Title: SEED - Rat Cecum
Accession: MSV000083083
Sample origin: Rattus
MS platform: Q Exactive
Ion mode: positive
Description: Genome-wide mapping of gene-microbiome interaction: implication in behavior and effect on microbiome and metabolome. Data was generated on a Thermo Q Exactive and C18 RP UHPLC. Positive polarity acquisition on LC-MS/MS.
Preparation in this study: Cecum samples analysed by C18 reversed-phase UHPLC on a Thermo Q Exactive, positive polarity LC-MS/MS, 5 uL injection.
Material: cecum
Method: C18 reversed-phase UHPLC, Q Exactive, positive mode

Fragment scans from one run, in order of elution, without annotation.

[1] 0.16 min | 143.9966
<mz_array>84.960 122.019 120.023 102.970 97.007 121.966 120.981 102.013 78.997</mz_array>
<intensity_array>100 60 39 17 14 7 5 4 4</intensity_array>

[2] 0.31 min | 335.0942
<mz_array>335.094 84.081 276.134 246.029 204.018 176.081 137.002 80.087</mz_array>
<intensity_array>100 12 11 9 5 4 2 2</intensity_array>

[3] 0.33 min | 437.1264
<mz_array>437.124 84.081 70.066 412.987 430.709 167.856 209.057 305.695</mz_array>
<intensity_array>100 13 7 6 6 6 5 5</intensity_array>

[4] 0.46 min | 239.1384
<mz_array>239.137 58.065 102.091 220.097 101.059 136.076 150.055 84.081 72.081 129.102 139.086 55.055 192.102 122.060 140.034 222.112 223.144 101.107 140.070 194.081 221.128 222.076 176.071 196.181 70.065 110.060 86.096 221.099 178.086 179.155 182.081 220.995 87.044 196.095 84.044 82.065</mz_array>
<intensity_array>100 98 85 57 51 41 38 34 34 32 30 25 25 23 14 14 14 13 13 13 12 12 11 11 11 10 9 9 8 8 7 7 7 6 6 6</intensity_array>

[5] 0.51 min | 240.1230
<mz_array>240.124 222.112 101.060 122.060 140.071 84.081 140.034 55.055 109.076 102.091 129.102 58.066 70.065 110.072 72.081 156.077 223.146 99.098 196.181 96.081 101.886 222.078 95.049 113.107 90.888 84.044 55.040</mz_array>
<intensity_array>100 99 79 48 38 36 31 29 26 26 17 17 16 15 11 11 8 8 8 8 8 7 7 7 7 7 5</intensity_array>

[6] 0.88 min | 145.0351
<mz_array>122.019 118.065 84.960 121.966 97.008 104.008</mz_array>
<intensity_array>100 24 12 8 7 2</intensity_array>

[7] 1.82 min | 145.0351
<mz_array>122.019 84.960 121.966 97.007 104.008</mz_array>
<intensity_array>100 15 13 8 4</intensity_array>

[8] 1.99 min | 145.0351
<mz_array>122.019 84.960 121.966 97.008 104.009</mz_array>
<intensity_array>100 13 12 7 3</intensity_array>

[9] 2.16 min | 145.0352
<mz_array>122.019 121.966 84.960 97.008 104.009 102.970</mz_array>
<intensity_array>100 13 11 8 3 2</intensity_array>

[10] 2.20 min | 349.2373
<mz_array>349.237 70.065 301.215 231.114 145.101 222.742 273.220 166.106 84.919 62.992</mz_array>
<intensity_array>100 15 13 11 9 7 6 5 5 5</intensity_array>

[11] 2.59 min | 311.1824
<mz_array>311.187 120.081 85.934 84.081</mz_array>
<intensity_array>100 11 6 5</intensity_array>

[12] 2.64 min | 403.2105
<mz_array>403.209 86.097 70.065 385.200 188.014 237.770 136.076 187.173 252.172 58.063</mz_array>
<intensity_array>100 12 5 4 4 4 4 3 3 3</intensity_array>

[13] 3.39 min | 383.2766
<mz_array>383.277 226.044 290.969 312.946 276.160 228.154 72.989 218.748</mz_array>
<intensity_array>100 54 8 8 8 8 7 7</intensity_array>

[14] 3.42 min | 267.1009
<mz_array>267.099 249.091 107.049 225.091 221.096 249.149 203.143 83.964 69.079</mz_array>
<intensity_array>100 57 43 39 35 8 7 7 6</intensity_array>

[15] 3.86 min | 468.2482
<mz_array>344.173 343.167 468.247 285.160 345.177 225.138 463.407 291.805 377.913 100.075 61.998</mz_array>
<intensity_array>100 32 28 21 10 5 5 5 5 4 4</intensity_array>

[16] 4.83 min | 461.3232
<mz_array>461.324 75.027 92.053 335.239 200.784 86.046 151.039</mz_array>
<intensity_array>100 39 8 6 5 5 5</intensity_array>

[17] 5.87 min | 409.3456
<mz_array>409.349 95.085 201.164 109.101 119.085 147.117 107.086 133.101 121.101 81.070 135.117 159.117 93.070 123.117 149.132 161.133 187.147 177.163 203.180 145.101 175.147 173.132 105.069 189.163 215.180 163.148 391.334 199.148 131.085 219.174 281.226 213.164 171.117 97.101 283.243 69.070</mz_array>
<intensity_array>100 62 58 46 45 40 40 40 39 37 32 31 30 29 29 29 28 28 27 27 25 25 15 13 11 11 10 10 9 9 9 9 8 7 7 7</intensity_array>

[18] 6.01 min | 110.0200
<mz_array>87.004 77.999 67.055 96.009 72.937 81.070</mz_array>
<intensity_array>100 14 12 8 4 2</intensity_array>

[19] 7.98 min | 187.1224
<mz_array>187.123 88.021 122.964 145.980 83.086 98.956</mz_array>
<intensity_array>100 22 13 5 3 3</intensity_array>

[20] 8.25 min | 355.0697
<mz_array>91.057 285.009 73.047 355.068 95.016 131.088 93.037 79.021 117.073 75.026 268.979 303.018 61.011 313.293 62.990 252.138 346.097 271.019 88.908 84.907 87.899</mz_array>
<intensity_array>100 63 54 44 21 15 14 14 14 13 8 7 7 4 4 4 4 3 3 3 3</intensity_array>

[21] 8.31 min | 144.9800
<mz_array>121.966 62.929 103.956 144.982</mz_array>
<intensity_array>100 18 12 4</intensity_array>

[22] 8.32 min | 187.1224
<mz_array>187.123 88.022 122.965 83.086 53.908</mz_array>
<intensity_array>100 18 12 3 2</intensity_array>

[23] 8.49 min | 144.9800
<mz_array>121.966 62.929 103.955 144.982</mz_array>
<intensity_array>100 20 12 4</intensity_array>

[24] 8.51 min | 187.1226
<mz_array>187.123 88.022 122.964 83.086 181.058 174.828 156.024 58.058</mz_array>
<intensity_array>100 13 10 3 2 2 2 2</intensity_array>

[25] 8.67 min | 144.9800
<mz_array>121.966 62.929 103.955 144.982</mz_array>
<intensity_array>100 19 13 3</intensity_array>

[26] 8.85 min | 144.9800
<mz_array>121.966 62.929 103.955 144.982</mz_array>
<intensity_array>100 18 13 4</intensity_array>

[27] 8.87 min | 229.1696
<mz_array>229.170 228.176 228.232 229.146</mz_array>
<intensity_array>100 16 9 5</intensity_array>

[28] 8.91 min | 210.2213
<mz_array>128.951 210.222 146.961 119.957 88.968 117.959 118.959 152.005 103.019 70.958 151.048 158.964 196.869 82.945</mz_array>
<intensity_array>100 87 54 22 9 8 7 6 6 6 5 5 5 5</intensity_array>

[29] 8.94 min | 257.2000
<mz_array>257.201 87.977 173.989 233.101 83.060 242.176 57.935</mz_array>
<intensity_array>100 15 8 7 6 6 5</intensity_array>

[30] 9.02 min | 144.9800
<mz_array>121.966 62.929 103.955 144.982 120.965</mz_array>
<intensity_array>100 18 12 5 2</intensity_array>

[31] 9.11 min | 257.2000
<mz_array>257.201 173.989 87.977 80.948 241.785 201.769</mz_array>
<intensity_array>100 20 8 6 6 5</intensity_array>

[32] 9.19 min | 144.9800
<mz_array>121.966 62.929 103.955 144.982 120.965</mz_array>
<intensity_array>100 19 12 5 2</intensity_array>

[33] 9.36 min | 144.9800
<mz_array>121.966 62.929 103.955 144.982 120.965</mz_array>
<intensity_array>100 18 11 4 3</intensity_array>

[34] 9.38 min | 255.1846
<mz_array>255.185 104.906 117.078</mz_array>
<intensity_array>100 6 6</intensity_array>

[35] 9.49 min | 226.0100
<mz_array>91.054 69.070 126.056</mz_array>
<intensity_array>100 86 85</intensity_array>

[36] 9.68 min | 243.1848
<mz_array>243.185 233.900 210.883</mz_array>
<intensity_array>100 7 5</intensity_array>

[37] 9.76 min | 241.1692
<mz_array>241.170 136.673 54.140 121.101 54.189 64.730</mz_array>
<intensity_array>100 7 7 7 5 5</intensity_array>

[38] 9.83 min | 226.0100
<mz_array>91.055</mz_array>
<intensity_array>100</intensity_array>

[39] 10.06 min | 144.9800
<mz_array>121.966 62.929 103.955 144.982 120.965</mz_array>
<intensity_array>100 17 14 5 3</intensity_array>

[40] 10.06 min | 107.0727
<mz_array>107.073 79.054</mz_array>
<intensity_array>100 14</intensity_array>
